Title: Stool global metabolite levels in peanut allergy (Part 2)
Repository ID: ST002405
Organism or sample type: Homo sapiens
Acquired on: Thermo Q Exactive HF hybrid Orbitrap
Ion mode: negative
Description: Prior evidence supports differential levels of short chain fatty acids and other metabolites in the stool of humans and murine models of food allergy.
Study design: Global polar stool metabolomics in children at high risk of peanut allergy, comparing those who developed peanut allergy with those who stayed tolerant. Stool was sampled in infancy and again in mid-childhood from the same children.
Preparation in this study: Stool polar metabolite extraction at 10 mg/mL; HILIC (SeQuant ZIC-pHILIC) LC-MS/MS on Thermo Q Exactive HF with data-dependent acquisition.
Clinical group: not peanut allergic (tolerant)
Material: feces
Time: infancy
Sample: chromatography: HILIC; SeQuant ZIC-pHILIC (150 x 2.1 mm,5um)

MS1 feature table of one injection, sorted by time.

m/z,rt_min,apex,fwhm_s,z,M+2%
233.1027,10.71,5.2e4,14,-,-
437.1058,10.71,4.9e4,8,-,-
380.1246,10.71,4.3e4,8,-,-
357.1400,10.71,4.2e4,9,-,-
125.8996,10.71,4.0e4,50,-,-
279.0720,10.71,3.8e4,11,-,-
309.1303,10.73,2.9e5,11,1,-
193.0349,10.73,2.2e5,26,-,-
147.0292,10.73,2.1e5,9,-,-
87.0077,10.73,2.1e5,24,-,-
251.0772,10.73,1.8e5,22,-,-
300.3483,10.73,1.5e5,9,-,-
256.0494,10.73,1.4e5,16,-,-
219.0182,10.73,1.2e5,21,-,-
337.0949,10.73,1.1e5,13,-,-
203.0406,10.73,9.5e4,20,-,-
250.0930,10.73,9.3e4,16,-,-
129.0550,10.73,9.1e4,12,-,-
171.1385,10.73,7.9e4,88,-,-
179.0992,10.73,6.5e4,15,-,-
223.0276,10.73,5.6e4,12,-,-
222.0802,10.73,5.5e4,9,-,-
91.0390,10.73,5.5e4,28,-,-
277.0566,10.73,4.6e4,23,-,-
237.1244,10.73,4.6e4,12,-,-
327.2373,10.73,4.2e4,9,-,-
219.0984,10.73,4.1e4,6,-,-
181.0282,10.73,3.9e4,10,-,-
99.0073,10.73,3.9e4,4,-,-
159.0291,10.73,3.8e4,17,-,-
109.0285,10.76,2.1e5,9,-,-
165.0021,10.76,2.0e5,11,-,-
131.0344,10.76,1.7e5,8,-,-
205.0170,10.76,8.5e4,8,-,-
266.0702,10.76,8.0e4,24,-,-
337.0775,10.76,6.9e4,15,-,-
157.0136,10.76,6.3e4,12,-,-
160.0976,10.76,6.0e4,7,-,-
351.1304,10.76,5.8e4,6,-,-
97.0284,10.76,4.6e4,12,-,-
291.1560,10.76,3.8e4,12,-,-
335.1154,10.78,2.7e5,10,-,-
178.0364,10.78,2.7e5,15,-,-
223.0817,10.78,1.4e5,15,-,-
162.5673,10.78,1.4e5,9,-,-
163.5559,10.78,1.3e5,11,-,-
175.1027,10.78,9.3e4,10,-,-
210.0615,10.78,9.0e4,15,-,-
128.0344,10.78,8.4e4,20,-,-
163.0395,10.78,8.1e4,14,-,-
281.0272,10.78,7.8e4,15,-,-
131.0706,10.78,7.6e4,33,-,-
229.0324,10.78,7.0e4,18,-,-
162.9848,10.78,6.9e4,7,-,-
99.0078,10.78,6.3e4,9,-,-
183.0668,10.78,5.1e4,14,-,-
334.1191,10.78,5.0e4,9,-,-
238.0566,10.78,4.7e4,9,-,-
72.9920,10.78,4.7e4,29,-,-
554.2206,10.78,4.5e4,15,-,-
146.0643,10.78,4.5e4,13,-,-
264.0550,10.78,4.3e4,9,-,-
381.1883,10.78,4.3e4,12,-,-
351.1100,10.81,2.7e5,15,1,-
209.1215,10.81,2.6e5,12,-,-
147.0293,10.81,2.1e5,8,-,-
119.0341,10.81,2.1e5,14,-,-
343.1245,10.81,2.0e5,18,-,-
125.0235,10.81,1.9e5,14,-,-
407.0959,10.81,1.9e5,14,-,-
220.0823,10.81,1.5e5,12,-,-
381.1209,10.81,1.4e5,21,-,-
138.0190,10.81,1.2e5,11,-,-
206.0665,10.81,1.1e5,15,-,-
85.0281,10.81,9.9e4,14,-,-
216.0510,10.81,9.4e4,6,-,-
155.0090,10.81,7.6e4,9,-,-
350.1143,10.81,7.3e4,11,-,-
203.0529,10.81,6.8e4,14,-,-
278.1243,10.81,6.6e4,10,-,-
158.0453,10.81,6.5e4,11,-,-
170.9961,10.81,6.2e4,17,-,-
244.1668,10.81,6.0e4,8,-,-
153.0162,10.81,5.7e4,12,-,-
248.1139,10.81,5.2e4,12,-,-
224.0772,10.84,2.2e5,14,-,-
109.0285,10.84,1.6e5,6,-,-
127.0393,10.84,1.2e5,12,-,-
355.0880,10.84,1.2e5,41,-,-
135.0293,10.84,1.1e5,36,-,-
584.2310,10.84,1.0e5,23,-,-
260.1250,10.84,9.7e4,15,-,-
123.9011,10.84,7.7e4,12,-,-
243.0177,10.84,7.7e4,15,-,-
148.0431,10.84,5.9e4,18,-,-
306.1069,10.84,5.7e4,8,-,-
341.1080,10.84,5.0e4,9,-,-
230.0669,10.84,4.7e4,12,-,-
118.0265,10.86,2.4e5,8,-,-
144.0655,10.86,2.3e5,5,-,-
462.1023,10.86,1.3e5,30,-,-
121.0286,10.86,1.3e5,11,-,-
194.0489,10.86,9.5e4,11,-,-
234.0982,10.86,7.6e4,11,-,-
129.0550,10.86,7.5e4,9,-,-
294.1193,10.86,7.1e4,12,-,-
397.1156,10.86,7.0e4,11,-,-
383.1672,10.86,6.9e4,17,-,-
243.0549,10.86,6.7e4,14,-,-
117.0185,10.86,6.1e4,30,-,-
174.9853,10.86,5.7e4,12,-,-
227.0600,10.86,5.4e4,17,-,-
203.0409,10.86,5.4e4,12,-,-
107.8810,10.86,4.8e4,9,-,-
141.9796,10.86,4.5e4,6,-,-
261.0285,10.89,2.0e5,14,-,-
74.0236,10.89,9.6e4,15,-,-
207.0329,10.89,9.1e4,18,-,-
287.1298,10.89,7.8e4,14,-,-
234.0441,10.89,4.3e4,9,-,-
153.0187,10.91,1.6e5,18,-,-
303.1247,10.91,1.6e5,12,-,-
389.1299,10.91,1.1e5,30,-,-
141.0162,10.91,1.0e5,24,-,-
158.0429,10.91,8.1e4,8,-,-
130.0497,10.91,7.4e4,9,-,-
142.0502,10.91,6.8e4,32,-,-
338.1455,10.91,6.8e4,11,-,-
96.9752,10.91,6.0e4,9,-,-
190.0798,10.91,5.1e4,12,-,-
202.0324,10.91,4.9e4,7,-,-
217.1190,10.91,4.9e4,6,-,-
93.0002,10.91,4.6e4,15,-,-
204.0511,10.91,4.6e4,11,-,-
279.2326,10.91,4.2e4,9,-,-
121.7876,10.91,3.6e4,27,-,-
173.0449,10.94,3.0e5,23,1,-
118.0730,10.94,2.4e5,14,-,-
118.0274,10.94,1.5e5,12,-,-
74.0236,10.94,1.1e5,20,-,-
162.0486,10.94,1.0e5,8,-,-
334.1258,10.94,9.3e4,12,-,-
343.1366,10.94,7.9e4,15,-,-
89.0384,10.94,7.4e4,30,-,-
90.0264,10.94,7.2e4,25,-,-
303.1177,10.94,5.9e4,11,-,-
135.0445,10.94,5.2e4,9,-,-
388.1280,10.94,5.1e4,12,-,-
171.1134,10.94,4.8e4,11,-,-
346.1253,10.94,4.7e4,14,-,-
226.0389,10.94,4.3e4,14,-,-
348.1274,10.94,3.9e4,8,-,-
284.0636,10.94,3.9e4,14,-,-
180.0592,10.96,1.3e5,30,-,-
366.1092,10.96,5.8e4,7,-,-
289.1041,10.96,5.6e4,6,-,-
127.0393,10.96,5.2e4,15,-,-
115.0391,10.96,5.0e4,9,-,-
452.1890,10.96,4.5e4,14,-,-
147.0656,10.96,4.3e4,8,-,-
157.1228,10.99,1.5e5,40,-,-
143.1071,10.99,1.4e5,16,-,-
115.0756,10.99,9.7e4,29,-,-
326.1577,10.99,7.6e4,13,-,-
103.9978,10.99,6.2e4,12,-,-
117.0185,10.99,6.0e4,13,-,-
235.1701,10.99,5.7e4,13,-,-
130.0502,11.01,1.7e5,14,-,-
95.9791,11.01,7.1e4,25,-,-
233.1543,11.01,4.7e4,9,-,-
342.2543,11.01,4.1e4,20,-,-
126.0552,11.01,4.0e4,9,-,-
123.0606,11.04,1.4e5,6,-,-
99.0442,11.04,8.8e4,13,-,-
125.0237,11.04,8.2e4,10,-,-
317.1467,11.04,6.4e4,12,-,-
159.0659,11.04,6.1e4,14,-,-
91.0389,11.04,4.8e4,12,-,-
123.9013,11.04,4.1e4,14,-,-
317.1100,11.04,3.9e4,21,-,-
347.1435,11.06,2.7e5,15,-,-
184.0586,11.06,2.5e5,14,-,-
246.0593,11.06,2.1e5,17,1,-
101.0598,11.06,2.0e5,24,-,-
166.0535,11.06,1.7e5,15,-,-
344.1453,11.06,8.4e4,20,-,-
151.0396,11.06,7.6e4,22,-,-
318.0956,11.06,6.3e4,14,-,-
529.2246,11.06,5.9e4,12,-,-
135.0292,11.06,5.5e4,12,-,-
128.0346,11.06,5.0e4,12,-,-
364.1224,11.06,4.9e4,20,-,-
350.1260,11.06,4.3e4,15,-,-
336.0424,11.06,4.2e4,13,-,-
138.0191,11.06,4.2e4,16,-,-
172.0608,11.06,4.0e4,7,-,-
383.1004,11.06,3.8e4,9,-,-
162.1509,11.06,3.7e4,14,-,-
307.0668,11.09,2.4e5,14,1,-
163.0987,11.09,2.3e5,11,-,-
143.0707,11.09,1.3e5,87,-,-
189.0623,11.09,7.0e4,11,-,-
117.0548,11.09,6.9e4,15,-,-
250.0753,11.09,6.7e4,6,-,-
113.0348,11.09,6.2e4,19,-,-
126.0553,11.09,5.5e4,8,-,-
662.1028,11.09,4.8e4,15,-,-
98.9659,11.09,4.3e4,34,-,-
218.0345,11.09,4.2e4,16,-,-
153.0188,11.11,1.0e5,7,-,-
139.9840,11.11,9.1e4,4,-,-
194.0452,11.11,6.4e4,14,-,-
103.9980,11.11,6.2e4,12,-,-
372.1511,11.11,5.9e4,17,-,-
225.0726,11.11,5.2e4,14,-,-
410.1237,11.11,4.8e4,14,-,-
247.0546,11.11,4.7e4,10,-,-
576.2262,11.11,3.8e4,10,-,-
93.0179,11.11,3.7e4,22,-,-
300.0394,11.13,2.9e5,18,-,-
374.1661,11.13,1.5e5,12,1,-
425.1886,11.13,1.2e5,11,1,-
89.0081,11.13,7.1e4,50,-,-
447.1712,11.13,6.6e4,11,-,-
92.0205,11.13,6.2e4,22,-,-
348.1471,11.13,4.6e4,11,-,-
194.9787,11.13,4.4e4,14,-,-
88.0540,11.16,2.5e5,9,-,-
89.0425,11.16,2.4e5,8,-,-
357.1039,11.16,1.6e5,19,-,-
430.1551,11.16,1.2e5,16,-,-
376.1092,11.16,1.1e5,12,-,-
172.0719,11.16,8.4e4,14,-,-
252.1088,11.16,6.6e4,11,-,-
645.1884,11.16,5.8e4,24,-,-
117.0184,11.16,5.6e4,15,-,-
75.0076,11.16,5.4e4,37,-,-
274.0781,11.16,5.1e4,12,-,-
264.0548,11.16,4.6e4,12,-,-
74.9924,11.16,3.7e4,8,-,-
345.1553,11.16,3.7e4,11,-,-
545.2198,11.18,1.5e5,21,-,-
293.0991,11.18,1.5e5,16,1,-
236.0595,11.18,1.4e5,15,-,-
268.1037,11.18,1.4e5,12,-,-
143.1070,11.18,1.2e5,15,-,-
96.9688,11.18,1.1e5,40,-,-
171.1387,11.18,8.1e4,24,-,-
442.1681,11.18,7.1e4,12,-,-
171.0292,11.18,5.5e4,9,-,-
280.0860,11.18,4.7e4,6,-,-
369.1236,11.18,4.5e4,10,-,-
350.1264,11.18,4.1e4,6,-,-
193.0349,11.20,2.7e5,18,-,-
187.0607,11.20,2.4e5,13,-,-
211.0820,11.20,1.6e5,16,-,-
96.9764,11.20,5.9e4,10,-,-
115.0390,11.20,5.2e4,17,-,-
130.0502,11.20,4.3e4,12,-,-
91.0387,11.20,4.1e4,15,-,-
92.0465,11.22,8.0e4,13,-,-
286.0602,11.22,6.6e4,42,-,-
201.0374,11.22,5.3e4,17,-,-
95.0128,11.22,4.4e4,9,-,-
162.5673,11.22,4.2e4,13,-,-
98.0234,11.22,4.0e4,14,-,-
128.0343,11.22,3.6e4,6,-,-
88.0542,11.24,2.8e5,10,-,-
359.1195,11.24,2.5e5,15,1,-
368.1196,11.24,2.1e5,12,-,-
367.1052,11.24,2.0e5,54,1,-
227.1146,11.24,1.5e5,15,1,-
141.0163,11.24,1.1e5,12,-,-
225.0611,11.24,1.1e5,19,-,-
205.0350,11.24,8.5e4,16,-,-
172.0725,11.24,7.4e4,8,-,-
111.0191,11.24,7.0e4,30,-,-
217.0293,11.24,6.4e4,10,-,-
131.0705,11.24,5.3e4,10,-,-
243.0272,11.24,5.2e4,17,-,-
203.0669,11.24,4.0e4,8,-,-
228.0810,11.24,3.9e4,16,-,-
74.9924,11.24,3.7e4,8,-,-
399.1313,11.24,3.7e4,5,-,-
119.0342,11.27,2.5e5,20,-,-
326.1091,11.27,1.6e5,11,-,-
438.1284,11.27,1.1e5,11,-,-
262.0935,11.27,1.1e5,16,-,-
89.0385,11.27,7.4e4,20,-,-
98.0238,11.27,6.5e4,20,-,-
445.1306,11.27,5.4e4,13,-,-
203.0555,11.27,4.9e4,23,-,-
248.0231,11.27,4.8e4,9,-,-
243.0179,11.29,1.9e5,13,-,-
90.9703,11.29,1.9e5,33,-,-
88.0241,11.29,1.8e5,7,-,-
123.9809,11.29,1.6e5,8,-,-
93.5234,11.29,8.2e4,15,-,-
189.0399,11.29,7.4e4,15,-,-
168.0272,11.29,7.2e4,14,-,-
129.0550,11.29,5.3e4,13,-,-
258.0620,11.29,4.9e4,8,-,-
135.0291,11.29,4.5e4,7,-,-
199.0243,11.29,4.0e4,18,-,-
159.0292,11.29,3.9e4,8,-,-
287.0920,11.29,3.6e4,12,-,-
177.0221,11.31,1.6e5,14,-,-
88.0546,11.31,1.3e5,20,-,-
85.0284,11.31,1.1e5,17,-,-
117.0549,11.31,7.0e4,31,-,-
336.0967,11.31,6.3e4,11,-,-
366.1088,11.31,6.1e4,26,-,-
103.9980,11.31,5.5e4,10,-,-
74.9896,11.31,5.1e4,8,-,-
293.0424,11.31,4.1e4,7,-,-
507.1502,11.33,2.2e5,18,1,-
260.0774,11.33,8.1e4,16,-,-
91.0389,11.33,4.6e4,7,-,-
271.0604,11.35,1.1e5,11,-,-
115.0755,11.35,9.2e4,20,-,-
90.0268,11.35,7.1e4,42,-,-
115.0393,11.35,7.1e4,22,-,-
92.0206,11.35,5.9e4,16,-,-
125.0060,11.38,1.5e5,7,-,-
147.0292,11.38,5.7e4,17,-,-
103.9981,11.38,5.4e4,7,-,-
149.0450,11.38,4.8e4,11,-,-
157.0501,11.38,4.8e4,16,-,-
382.1356,11.38,4.7e4,22,-,-
334.0812,11.38,4.6e4,8,-,-
113.0348,11.38,4.2e4,8,-,-
231.0619,11.38,3.8e4,10,-,-
101.0598,11.39,2.3e5,45,-,-
93.0335,11.39,2.1e5,84,-,-
121.0286,11.39,1.1e5,10,-,-
79.9557,11.39,9.0e4,7,-,-
131.0705,11.39,6.7e4,13,-,-
89.0082,11.39,6.1e4,14,-,-
199.1698,11.39,4.3e4,20,-,-
123.9565,11.39,3.8e4,18,-,-
313.0710,11.42,2.9e5,12,1,-
149.9859,11.42,1.0e5,14,-,-
104.0181,11.42,8.0e4,15,-,-
89.0428,11.42,7.2e4,7,-,-
128.0707,11.42,4.9e4,22,-,-
206.0100,11.42,3.6e4,15,-,-
207.9893,11.45,1.9e5,16,-,-
125.0059,11.45,1.9e5,6,-,-
83.4937,11.45,1.0e5,7,-,-
125.0035,11.45,8.3e4,16,-,-
499.0517,11.45,8.0e4,11,-,-
151.0395,11.45,6.2e4,18,-,-
129.0549,11.45,5.4e4,10,-,-
521.0336,11.45,4.0e4,11,-,-
138.0190,11.45,3.9e4,10,-,-
100.0395,11.45,3.7e4,15,-,-
385.1350,11.47,1.6e5,15,1,-
188.0086,11.47,1.1e5,8,-,-
79.9560,11.47,1.0e5,11,-,-
254.0781,11.47,5.7e4,8,-,-
113.0346,11.47,5.2e4,12,-,-
389.1090,11.47,4.7e4,15,-,-
163.0395,11.47,3.8e4,6,-,-
219.0507,11.47,3.6e4,27,-,-
490.1501,11.49,1.7e5,15,1,-
261.0727,11.49,9.3e4,17,-,-
115.0755,11.49,9.0e4,34,-,-
217.0827,11.49,8.1e4,17,-,-
123.9833,11.49,8.1e4,10,-,-
123.6793,11.49,5.5e4,8,-,-
124.3349,11.49,5.3e4,14,-,-
510.1500,11.49,4.9e4,14,-,-
468.1389,11.49,4.7e4,23,-,-
96.9763,11.49,4.4e4,13,-,-
197.9749,11.49,4.2e4,14,-,-
204.0509,11.52,2.5e5,20,-,-
266.0704,11.52,1.2e5,20,-,-
94.9966,11.52,5.7e4,21,-,-
111.0190,11.52,5.3e4,5,-,-
176.0561,11.52,5.1e4,16,-,-
364.0920,11.52,4.8e4,16,-,-
129.0914,11.52,3.7e4,13,-,-
121.0287,11.54,1.1e5,30,-,-
131.0707,11.54,7.8e4,26,-,-
326.0527,11.54,4.3e4,21,-,-
239.0771,11.56,2.7e5,16,-,-
265.0830,11.56,2.4e5,17,1,-
466.1236,11.56,1.1e5,13,-,-
297.9723,11.56,8.0e4,14,-,-
103.9979,11.56,5.7e4,24,-,-
192.0332,11.56,4.6e4,16,-,-
223.1086,11.59,8.3e4,16,-,-
267.0720,11.59,8.0e4,21,-,-
238.0387,11.59,4.7e4,16,-,-
128.0345,11.61,2.1e5,21,-,-
446.1447,11.61,8.7e4,13,-,-
175.0242,11.61,8.7e4,27,-,-
96.9765,11.61,7.0e4,10,-,-
129.0550,11.61,5.6e4,12,-,-
111.0192,11.61,5.4e4,9,-,-
